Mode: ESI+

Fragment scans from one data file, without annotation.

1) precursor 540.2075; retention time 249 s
540.208: 100

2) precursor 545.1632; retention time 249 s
545.163: 100

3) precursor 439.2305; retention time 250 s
439.230: 100

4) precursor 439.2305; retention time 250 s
277.177: 3 | 439.230: 100

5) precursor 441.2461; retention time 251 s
441.246: 100

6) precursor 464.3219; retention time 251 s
464.322: 100

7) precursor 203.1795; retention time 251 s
203.180: 100

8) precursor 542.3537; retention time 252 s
542.354: 100

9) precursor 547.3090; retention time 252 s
547.309: 100

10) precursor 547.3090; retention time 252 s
130.868: 2 | 261.710: 3 | 435.515: 2 | 526.320: 2 | 547.309: 100

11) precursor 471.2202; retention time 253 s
471.220: 100

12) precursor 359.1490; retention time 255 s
355.154: 1 | 359.149: 100

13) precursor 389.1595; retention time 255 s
389.159: 100

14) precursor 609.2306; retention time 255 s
609.231: 100

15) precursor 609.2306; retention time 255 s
177.821: 3 | 199.005: 4 | 259.817: 3 | 344.019: 3 | 348.815: 3 | 379.874: 4 | 382.138: 4 | 394.139: 7 | 412.150: 25 | 478.169: 4 | 553.858: 3 | 609.231: 100

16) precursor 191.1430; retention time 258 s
191.143: 100

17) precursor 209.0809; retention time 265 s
209.081: 100

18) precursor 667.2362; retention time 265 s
666.228: 2 | 667.236: 100

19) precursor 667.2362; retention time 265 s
92.066: 5 | 141.832: 5 | 158.021: 5 | 184.084: 6 | 189.052: 8 | 203.068: 6 | 316.705: 6 | 329.842: 5 | 350.129: 5 | 440.144: 42 | 440.238: 6 | 471.025: 6 | 572.757: 6 | 599.694: 6 | 662.113: 6 | 667.235: 100

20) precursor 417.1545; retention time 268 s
417.155: 100

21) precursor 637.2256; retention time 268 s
637.226: 100

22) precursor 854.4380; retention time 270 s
854.438: 100

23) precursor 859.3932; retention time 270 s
859.393: 100

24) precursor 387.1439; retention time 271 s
387.144: 100

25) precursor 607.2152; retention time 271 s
607.215: 100

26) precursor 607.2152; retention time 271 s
55.969: 3 | 184.809: 3 | 371.757: 3 | 410.133: 21 | 607.215: 100

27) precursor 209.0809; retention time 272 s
205.086: 3 | 209.081: 100

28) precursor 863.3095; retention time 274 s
863.309: 100

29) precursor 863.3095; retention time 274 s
60.021: 13 | 66.894: 15 | 175.036: 62 | 205.047: 100 | 408.980: 15 | 439.138: 15 | 537.166: 15 | 863.303: 52

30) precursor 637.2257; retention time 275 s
637.226: 100

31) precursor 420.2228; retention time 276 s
420.223: 100

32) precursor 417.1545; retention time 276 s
413.160: 2 | 417.154: 100

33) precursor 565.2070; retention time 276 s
565.207: 100

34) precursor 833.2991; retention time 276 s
833.299: 100

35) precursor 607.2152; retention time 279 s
607.215: 100

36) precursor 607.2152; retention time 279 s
54.623: 7 | 66.354: 7 | 77.735: 6 | 80.925: 8 | 88.323: 6 | 96.837: 13 | 99.504: 7 | 102.159: 7 | 116.811: 6 | 149.281: 7 | 410.133: 19 | 607.213: 100

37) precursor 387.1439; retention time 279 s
387.144: 100

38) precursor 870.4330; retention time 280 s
870.433: 100

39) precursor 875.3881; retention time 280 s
875.388: 100

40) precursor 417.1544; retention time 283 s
413.159: 4 | 417.154: 100
